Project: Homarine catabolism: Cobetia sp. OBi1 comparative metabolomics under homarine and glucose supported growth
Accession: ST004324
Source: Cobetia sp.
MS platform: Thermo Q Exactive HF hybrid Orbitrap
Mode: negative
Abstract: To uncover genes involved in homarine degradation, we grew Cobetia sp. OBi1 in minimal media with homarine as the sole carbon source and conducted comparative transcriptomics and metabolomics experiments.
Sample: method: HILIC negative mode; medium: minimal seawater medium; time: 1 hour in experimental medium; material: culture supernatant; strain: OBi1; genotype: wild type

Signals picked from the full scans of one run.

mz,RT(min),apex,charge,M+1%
145.051,5.85,3.3e5,-,-
148.051,5.85,2.8e5,-,-
157.051,5.85,2.4e5,-,-
163.062,5.85,2.2e5,-,-
122.035,5.85,2.0e5,-,-
159.067,5.85,2.0e5,-,-
147.067,5.85,1.8e5,-,-
175.062,5.85,1.3e5,-,-
189.078,5.85,1.3e5,-,-
108.019,5.85,1.1e5,-,-
241.218,5.85,6.1e4,-,-
273.077,5.85,5.2e4,-,-
292.193,5.87,9.1e4,-,-
448.181,5.87,8.3e4,-,-
489.035,5.87,7.0e4,-,-
168.050,5.88,8.6e4,-,-
157.123,5.90,3.6e5,-,-
188.093,5.90,7.6e4,-,-
128.034,5.90,6.9e4,-,-
235.122,5.91,2.5e5,-,-
212.132,5.93,7.3e4,-,-
337.332,5.94,9.2e4,-,-
61.001,5.96,2.4e5,-,-
71.013,5.96,6.0e4,-,-
82.960,5.96,5.2e4,-,-
248.582,5.97,9.5e4,-,-
92.024,5.99,4.2e5,-,-
68.013,5.99,4.0e5,-,-
107.043,5.99,2.9e5,-,-
186.078,5.99,2.7e5,-,-
111.055,5.99,2.7e5,-,-
163.062,5.99,2.6e5,-,-
138.067,5.99,2.2e5,-,-
272.884,5.99,6.1e4,-,-
460.084,6.00,7.5e4,-,-
100.039,6.04,9.3e4,-,-
99.008,6.04,7.0e4,-,-
157.087,6.04,7.0e4,-,-
141.001,6.05,2.1e5,-,-
61.017,6.05,6.6e4,-,-
62.984,6.07,1.4e5,-,-
61.027,6.07,6.9e4,-,-
474.287,6.07,6.5e4,-,-
77.969,6.08,2.0e5,-,-
227.567,6.08,9.4e4,-,-
164.035,6.08,5.5e4,-,-
61.001,6.10,1.8e5,-,-
293.177,6.10,1.6e5,-,-
93.020,6.10,1.3e5,-,-
326.189,6.10,1.1e5,-,-
71.013,6.10,8.1e4,-,-
269.250,6.10,6.0e4,-,-
135.035,6.10,5.3e4,-,-
123.489,6.11,5.4e4,-,-
185.154,6.11,5.3e4,-,-
237.125,6.13,3.8e5,-,-
202.007,6.13,6.7e4,-,-
281.249,6.13,6.5e4,-,-
174.954,6.13,5.4e4,-,-
236.953,6.15,8.6e4,-,-
116.934,6.15,7.1e4,-,-
173.046,6.15,6.4e4,-,-
201.001,6.15,5.5e4,-,-
340.204,6.16,7.3e4,-,-
273.077,6.18,7.3e4,-,-
101.060,6.21,1.9e5,-,-
114.935,6.21,9.5e4,-,-
124.983,6.21,6.3e4,-,-
451.946,6.22,1.3e5,-,-
112.039,6.22,5.9e4,-,-
117.019,6.24,9.8e4,-,-
227.570,6.24,8.9e4,-,-
221.985,6.27,1.1e5,-,-
125.035,6.29,8.6e4,-,-
160.051,6.29,7.4e4,-,-
422.995,6.29,6.7e4,-,-
200.997,6.29,5.1e4,-,-
163.062,6.30,3.9e5,-,-
68.013,6.30,3.7e5,-,-
121.051,6.30,3.3e5,-,-
107.043,6.30,3.2e5,-,-
66.009,6.30,3.1e5,-,-
130.040,6.30,3.1e5,-,-
105.045,6.30,3.0e5,-,-
133.051,6.30,2.5e5,-,-
147.067,6.30,2.3e5,-,-
186.078,6.30,2.2e5,-,-
284.981,6.30,2.2e5,-,-
171.067,6.30,2.1e5,-,-
108.019,6.30,1.9e5,-,-
177.078,6.30,1.8e5,-,-
67.029,6.30,1.7e5,-,-
90.009,6.30,1.6e5,-,-
108.056,6.30,1.6e5,-,-
149.046,6.30,1.3e5,-,-
172.062,6.30,1.2e5,-,-
76.987,6.30,1.1e5,-,-
135.067,6.30,1.0e5,-,-
190.073,6.30,8.4e4,-,-
162.078,6.30,6.9e4,-,-
